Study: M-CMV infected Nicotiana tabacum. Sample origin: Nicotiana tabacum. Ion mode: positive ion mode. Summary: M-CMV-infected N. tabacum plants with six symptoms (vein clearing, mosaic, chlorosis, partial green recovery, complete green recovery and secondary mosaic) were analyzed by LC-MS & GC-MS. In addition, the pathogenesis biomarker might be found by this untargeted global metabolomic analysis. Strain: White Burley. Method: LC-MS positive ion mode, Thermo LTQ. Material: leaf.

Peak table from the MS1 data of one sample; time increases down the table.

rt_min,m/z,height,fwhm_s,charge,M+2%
3.49,376.3,1.4e4,2,-,-
3.50,232.1,3.6e4,4,-,-
3.50,85.0,3.1e4,22,-,-
3.50,347.3,3.0e4,2,-,-
3.50,553.6,2.0e4,3,1,-
3.50,158.1,1.7e4,6,-,-
3.50,293.2,1.6e4,3,-,-
3.51,292.2,3.5e4,2,-,-
3.51,537.2,2.9e4,2,-,-
3.51,115.1,2.5e4,21,-,-
3.51,538.2,2.2e4,3,1,-
3.51,553.0,1.5e4,4,-,-
3.51,128.1,1.5e4,5,-,-
3.52,326.2,6.9e4,2,-,-
3.52,173.1,4.0e4,3,-,-
3.52,331.3,2.7e4,4,-,-
3.52,732.1,1.7e4,1,-,-
3.52,375.3,1.4e4,5,-,-
3.53,327.2,7.1e4,2,1,-
3.53,86.3,3.6e4,12,-,-
3.53,233.4,2.4e4,7,-,-
3.54,322.0,6.4e4,3,1,-
3.54,839.2,4.9e4,2,1,22
3.54,213.1,2.9e4,6,-,-
3.54,350.2,2.5e4,3,-,-
3.54,119.0,2.2e4,21,-,-
3.54,442.4,1.6e4,2,-,-
3.54,361.4,1.4e4,3,-,-
3.54,321.3,1.3e4,4,-,-
3.55,468.2,4.9e4,3,-,-
3.55,821.2,2.5e4,2,1,-
3.56,335.4,4.1e4,3,-,-
3.56,580.6,2.0e4,2,-,-
3.56,394.4,1.8e4,3,-,-
3.56,467.8,1.7e4,4,-,-
3.56,569.6,4.9e4,2,-,-
3.56,667.6,2.5e4,3,-,-
3.56,777.2,2.2e4,2,-,-
3.56,778.2,1.9e4,2,-,-
3.56,485.4,1.6e4,3,-,-
3.56,480.3,1.5e4,4,-,-
3.57,315.2,6.0e4,3,-,-
3.57,178.1,5.8e4,2,-,-
3.57,518.2,4.0e4,2,-,-
3.57,519.2,2.9e4,5,-,-
3.57,347.2,2.5e4,2,-,-
3.57,294.4,1.4e4,8,-,-
3.58,161.0,3.9e4,15,-,-
3.58,299.1,2.7e4,2,-,-
3.58,674.3,2.1e4,2,-,-
3.58,355.3,2.0e4,4,-,-
3.58,292.3,1.5e4,2,-,-
3.58,462.4,1.5e4,4,-,-
3.59,344.3,5.2e4,2,-,-
3.59,166.1,4.6e4,3,-,-
3.59,449.3,4.1e4,2,-,-
3.59,406.2,3.6e4,2,-,-
3.59,345.4,2.7e4,2,-,-
3.59,329.3,2.6e4,2,-,-
3.59,616.3,2.5e4,4,-,-
3.59,293.3,1.8e4,3,-,-
3.59,313.3,1.7e4,4,-,-
3.59,334.2,1.5e4,5,-,-
3.59,551.5,1.4e4,3,-,-
3.59,82.8,6.2e4,4,-,-
3.59,612.2,6.0e4,3,-,-
3.59,580.2,4.3e4,3,1,-
3.59,411.4,4.1e4,1,-,-
3.59,599.2,4.0e4,4,-,-
3.59,418.3,3.7e4,3,1,-
3.59,445.3,3.4e4,4,-,-
3.59,254.0,2.8e4,4,-,-
3.59,617.3,2.8e4,4,1,-
3.59,504.1,2.7e4,5,1,-
3.59,529.5,2.0e4,1,-,-
3.59,466.2,1.9e4,4,-,-
3.59,320.2,1.8e4,5,-,-
3.59,338.1,1.6e4,2,-,-
3.59,858.8,1.6e4,3,1,-
3.59,387.3,1.6e4,3,-,-
3.59,424.4,1.5e4,4,-,-
3.60,579.2,5.0e4,3,-,-
3.60,612.9,4.8e4,2,-,-
3.60,375.3,4.3e4,2,-,-
3.60,165.2,4.1e4,3,-,-
3.60,598.2,3.9e4,2,-,-
3.60,407.7,3.7e4,2,-,-
3.60,821.0,3.1e4,2,-,-
3.60,450.3,2.7e4,4,-,-
3.60,240.1,2.5e4,3,-,-
3.60,282.0,2.3e4,2,-,-
3.60,438.2,2.3e4,3,-,-
3.60,399.3,2.2e4,1,-,-
3.60,364.3,2.2e4,7,-,-
3.60,423.3,2.2e4,2,-,-
3.60,521.4,1.9e4,3,-,-
3.60,556.3,1.9e4,5,-,-
3.60,456.6,1.7e4,4,-,-
3.60,983.5,1.7e4,1,-,-
3.60,834.0,1.7e4,3,-,-
3.60,497.6,1.7e4,1,-,-
3.60,454.9,1.6e4,2,-,-
3.60,706.1,1.6e4,3,-,-
3.60,649.4,1.5e4,3,-,-
3.60,621.4,1.5e4,4,-,-
3.60,372.3,1.4e4,7,-,-
3.60,584.2,1.3e4,1,-,-
3.60,594.2,6.8e4,2,-,-
3.60,595.2,6.6e4,2,-,-
3.60,597.1,5.8e4,2,-,-
3.60,596.1,5.7e4,2,-,-
3.60,447.0,5.4e4,2,-,-
3.60,233.0,5.1e4,2,-,-
3.60,415.0,4.3e4,2,-,-
3.60,610.2,3.4e4,3,-,-
3.60,316.2,3.4e4,3,-,-
3.60,593.1,2.8e4,2,-,-
3.60,342.4,2.3e4,3,-,-
3.60,374.3,2.3e4,5,-,-
3.60,760.3,1.7e4,4,-,-
3.60,319.2,1.5e4,4,-,-
3.60,443.6,1.5e4,7,-,-
3.60,634.8,1.5e4,6,-,-
3.60,431.4,1.4e4,3,-,-
3.60,903.7,1.3e4,3,-,-
3.61,381.7,5.9e4,2,-,-
3.61,446.0,4.9e4,3,-,-
3.61,330.4,4.1e4,2,-,-
3.61,340.3,3.7e4,2,-,-
3.61,228.0,3.6e4,3,-,-
3.61,235.1,3.6e4,4,-,-
3.61,359.3,3.5e4,3,-,-
3.61,520.3,3.4e4,2,-,-
3.61,412.6,2.8e4,3,-,-
3.61,480.7,2.7e4,3,-,-
3.61,331.3,2.7e4,3,-,-
3.61,448.2,2.7e4,4,-,-
3.61,413.4,2.6e4,5,-,-
3.61,227.3,2.5e4,2,-,-
3.61,542.3,2.4e4,3,-,-
3.61,226.2,2.4e4,6,-,-
3.61,457.6,2.1e4,3,-,-
3.61,318.3,1.9e4,3,-,-
3.61,849.7,1.8e4,5,-,-
3.61,253.2,1.8e4,7,-,-
3.61,337.2,1.7e4,3,-,-
3.61,561.7,1.5e4,4,-,-
3.61,516.3,1.5e4,6,-,-
3.61,509.1,1.5e4,5,-,-
3.61,648.1,1.5e4,6,-,-
3.61,451.1,1.4e4,2,-,-
3.61,277.2,1.4e4,3,-,-
3.61,465.1,1.3e4,3,-,-
3.62,405.1,4.5e4,2,-,-
3.62,475.5,3.5e4,2,-,-
3.62,297.3,3.2e4,3,-,-
3.62,466.9,2.5e4,2,-,-
3.62,444.4,2.1e4,3,-,-
3.62,563.5,2.0e4,2,-,-
3.62,671.2,1.9e4,2,-,-
3.62,341.4,1.8e4,2,-,-
3.62,404.1,1.7e4,2,-,-
3.62,462.1,1.5e4,3,-,-
3.62,365.1,1.5e4,3,-,-
3.62,409.4,1.3e4,2,-,-
3.62,134.1,5.3e4,4,-,-
3.62,886.4,1.8e4,2,-,-
3.62,140.1,1.5e4,4,-,-
3.62,503.7,1.3e4,2,-,-
3.63,357.3,4.4e4,2,-,-
3.63,292.4,1.8e4,2,-,-
3.63,333.3,1.6e4,2,-,-
3.63,332.2,1.4e4,8,-,-
3.64,700.1,6.4e4,2,1,-
3.64,271.1,2.3e4,4,-,-
3.64,358.2,2.0e4,3,-,-
3.64,242.1,6.7e4,2,1,-
3.64,225.1,5.0e4,2,-,-
3.64,236.2,2.6e4,4,-,-
3.64,288.1,2.0e4,3,-,-
3.64,535.4,1.8e4,5,-,-
3.64,722.5,1.8e4,2,-,-
3.64,536.4,1.5e4,6,-,-
3.65,536.1,2.1e4,11,-,-
3.65,476.6,1.5e4,4,-,-
3.65,556.4,1.4e4,4,1,-
3.65,666.3,1.4e4,2,-,-
3.65,354.2,1.3e4,3,-,-
3.65,177.1,1.3e4,11,-,-
3.66,327.3,2.9e4,2,-,-
3.66,299.2,2.2e4,3,-,-
3.66,538.4,1.7e4,5,-,-
3.66,343.4,2.8e4,2,-,-
3.67,272.3,1.8e4,3,-,-
3.67,356.3,1.3e4,5,-,-
3.68,406.2,7.0e4,3,1,-
3.68,519.1,5.1e4,2,1,-
3.68,861.5,3.2e4,2,1,25
3.68,174.1,2.9e4,4,-,-
3.68,208.1,2.3e4,4,-,-
3.68,518.6,2.3e4,3,-,-
3.68,334.2,2.0e4,2,-,-
3.68,405.6,1.8e4,3,-,-
3.68,175.1,1.5e4,8,-,-
3.68,410.4,1.4e4,4,-,-
3.69,411.4,5.0e4,2,-,-
3.69,388.3,3.1e4,3,-,-
3.69,359.3,2.4e4,3,-,-
3.69,271.5,1.9e4,4,-,-
3.69,845.5,5.1e4,2,1,-
3.69,378.3,4.5e4,2,-,-
3.69,379.4,4.4e4,2,-,-
3.69,132.1,2.6e4,41,-,-
3.69,119.0,2.4e4,23,-,-
3.69,478.4,1.8e4,3,-,-
3.70,686.3,6.5e4,3,1,25
3.70,439.5,6.4e4,2,1,-
3.70,84.0,5.3e4,61,-,-
3.70,377.5,1.9e4,4,-,-
3.70,472.1,1.9e4,3,-,-
3.70,246.1,1.9e4,5,-,-
3.70,230.1,1.9e4,3,-,-
3.70,843.3,1.6e4,6,-,-
3.70,432.2,1.5e4,3,-,-
3.70,415.3,1.5e4,7,-,-
3.70,325.3,1.4e4,4,-,-
3.71,236.1,5.8e4,3,1,-
3.71,162.1,3.3e4,6,-,-
3.71,241.2,3.0e4,3,-,-
3.71,145.1,2.7e4,5,-,-
3.71,821.4,2.3e4,4,1,-
3.71,353.4,1.3e4,2,-,-
3.72,306.4,3.7e4,2,-,-
3.72,511.6,1.9e4,4,1,-
3.72,127.1,1.7e4,56,-,-
3.72,853.3,1.6e4,1,-,-
3.72,468.4,4.3e4,2,-,-
3.72,659.2,3.2e4,2,1,-
3.72,158.1,1.7e4,6,-,-
3.72,871.1,1.4e4,3,-,-
3.73,390.1,4.3e4,3,-,-
3.73,469.4,2.8e4,2,-,-
3.73,303.5,2.6e4,8,-,-
3.73,193.2,1.7e4,6,-,-
3.73,273.2,1.5e4,4,-,-
3.73,805.3,1.4e4,3,-,-
3.73,872.0,1.3e4,2,-,-
3.74,92.1,3.0e4,24,-,-
3.74,383.3,1.9e4,3,-,-
3.74,855.5,1.6e4,13,-,-
3.74,209.1,6.5e4,2,-,-
3.74,360.2,3.4e4,2,-,-
3.74,455.4,2.9e4,3,1,-
3.74,386.3,2.0e4,6,-,-
3.74,474.7,1.7e4,3,-,-
3.74,470.1,1.7e4,4,-,-
3.75,86.4,3.3e4,9,-,-
3.75,473.2,3.0e4,3,-,-
3.75,517.0,2.8e4,3,1,-
3.75,294.1,2.7e4,5,-,-
3.75,461.3,2.7e4,3,-,-
3.75,385.4,2.0e4,4,-,-
3.75,546.3,2.0e4,2,-,-
3.75,765.0,1.9e4,3,1,-
3.75,760.3,1.7e4,3,-,-
3.75,540.5,1.6e4,11,-,-
3.75,456.6,1.6e4,2,-,-
3.75,365.3,1.6e4,3,-,-
3.75,570.3,1.5e4,6,-,-
3.75,462.4,1.4e4,6,-,-
3.75,518.6,1.4e4,6,-,-
3.76,270.2,3.3e4,3,-,-
3.76,401.4,2.8e4,3,-,-
3.76,271.2,1.5e4,6,-,-
3.76,275.2,1.5e4,3,-,-
3.76,556.2,1.4e4,3,-,-
3.77,285.2,5.7e4,2,-,-
3.77,176.1,2.6e4,4,-,-
3.77,247.2,1.4e4,3,-,-
3.77,861.5,2.6e4,2,-,-
3.77,350.4,1.9e4,2,-,-
3.77,242.1,1.8e4,2,-,-
3.78,91.0,6.1e4,108,-,-
3.78,236.1,5.0e4,3,-,-
3.78,544.4,1.3e4,3,-,-
3.79,521.3,6.1e4,3,-,-
3.79,526.4,2.2e4,7,-,-
3.79,241.2,2.0e4,3,-,-
3.79,215.2,1.8e4,4,-,-
3.79,362.2,2.7e4,3,-,-
3.79,495.4,2.7e4,3,1,-
3.80,226.1,2.4e4,4,-,-
3.80,264.2,2.2e4,3,-,-
3.80,269.3,2.0e4,3,-,-
3.81,225.1,5.9e4,3,-,-
3.81,295.8,5.5e4,9,-,-
3.81,520.4,3.6e4,8,-,-
3.81,437.4,1.4e4,3,-,-
3.82,504.1,5.1e4,3,1,20
3.82,321.3,4.7e4,3,-,-
3.82,492.4,4.2e4,3,-,-
3.82,190.1,4.1e4,3,-,-
3.82,493.4,3.3e4,3,1,-
3.82,404.5,2.1e4,2,-,-
3.82,411.4,1.3e4,7,-,-
3.82,183.1,5.3e4,4,-,-
3.82,173.1,3.5e4,3,-,-
3.82,423.5,2.6e4,2,-,-
3.82,492.5,2.6e4,3,-,-
3.82,856.2,2.1e4,3,1,-
3.82,315.4,2.0e4,3,-,-
3.82,267.3,1.6e4,5,-,-
3.82,507.0,1.5e4,4,-,-
3.82,455.7,1.5e4,2,-,-
3.82,284.2,1.4e4,11,-,-
3.83,299.0,7.6e4,2,-,-
3.83,172.1,7.5e4,2,-,-
3.83,539.4,4.5e4,3,-,-
3.83,387.5,4.3e4,2,-,-
3.83,300.1,3.4e4,2,-,-
3.83,283.3,2.9e4,2,-,-
3.83,926.3,2.6e4,2,1,-
3.83,246.2,2.0e4,5,-,-
3.83,430.2,1.4e4,4,-,-
3.83,312.3,1.4e4,7,-,-
3.84,149.2,7.3e4,3,-,-
3.84,503.9,5.7e4,5,1,-
3.84,313.0,2.8e4,3,-,-
3.84,298.2,2.5e4,2,-,-
3.84,179.4,4.9e4,3,-,-
3.84,826.9,1.8e4,7,-,-
3.84,130.1,1.7e4,57,-,-
3.84,457.5,1.6e4,2,-,-
3.84,855.0,1.5e4,3,-,-
3.84,251.2,1.4e4,3,-,-
3.84,268.1,1.4e4,2,-,-
3.85,258.1,4.3e4,2,-,-
3.85,517.3,2.5e4,2,-,-
3.85,687.3,1.6e4,3,-,-
3.85,489.6,1.6e4,4,-,-
3.86,377.2,6.1e4,2,-,-
3.86,383.3,5.0e4,2,1,-
3.86,376.3,4.6e4,3,-,-
3.86,379.1,3.6e4,2,-,-
3.86,382.3,2.4e4,2,-,-
3.86,345.3,2.3e4,2,-,-
3.86,406.3,1.9e4,4,-,-
3.86,361.4,1.9e4,2,-,-
3.86,381.3,1.9e4,5,-,-
3.86,346.3,1.8e4,4,-,-
3.86,360.4,1.6e4,4,-,-
3.86,527.3,1.5e4,7,-,-
3.86,120.1,1.3e4,18,-,-
3.87,319.1,4.5e4,2,-,-
3.87,259.2,3.4e4,2,-,-
3.87,188.1,2.8e4,25,-,-
3.87,483.2,2.3e4,3,-,-
3.87,763.0,2.2e4,1,-,-
3.87,257.4,1.5e4,4,-,-
3.88,666.2,5.2e4,3,1,20
3.88,186.1,4.7e4,34,-,-
3.88,218.0,4.7e4,4,-,-
3.88,286.5,2.6e4,4,-,-
3.88,445.4,2.1e4,4,-,-
3.88,451.1,2.0e4,2,-,-
3.88,671.5,1.8e4,2,1,-
3.88,398.3,1.5e4,2,-,-
3.88,397.4,1.5e4,5,-,-
3.89,838.3,4.8e4,4,-,-
3.89,843.4,3.9e4,2,1,-
3.89,759.6,1.4e4,16,-,-
3.89,108.0,1.3e4,19,-,-
3.90,823.2,3.6e4,3,1,-
3.90,313.2,2.9e4,2,-,-
3.90,511.1,2.1e4,4,-,-
3.90,336.3,2.0e4,2,-,-
3.90,358.3,1.7e4,3,-,-
3.90,495.1,1.6e4,2,-,-
3.90,760.3,1.4e4,6,-,-
3.90,837.9,3.4e4,3,-,-
3.90,471.7,2.9e4,2,-,-
3.90,510.1,2.7e4,3,-,-
3.90,513.2,1.9e4,2,-,-
3.90,912.8,1.7e4,3,-,-
3.90,788.2,1.5e4,4,-,-
3.91,620.1,5.0e4,2,1,19
3.91,767.0,4.7e4,2,1,20
3.91,501.3,2.8e4,2,1,-
3.91,845.4,2.7e4,2,-,-
3.91,101.0,2.3e4,31,-,-
3.91,847.1,2.1e4,2,-,-
3.91,415.4,1.8e4,3,-,-
3.91,434.4,1.7e4,6,-,-
3.91,849.9,1.7e4,5,-,-
3.91,853.1,1.4e4,3,-,-
3.92,483.1,3.4e4,3,1,-
3.92,232.0,2.8e4,9,-,-
3.92,472.3,2.8e4,5,-,-
3.92,250.2,2.1e4,3,-,-
3.92,389.3,5.7e4,4,-,-
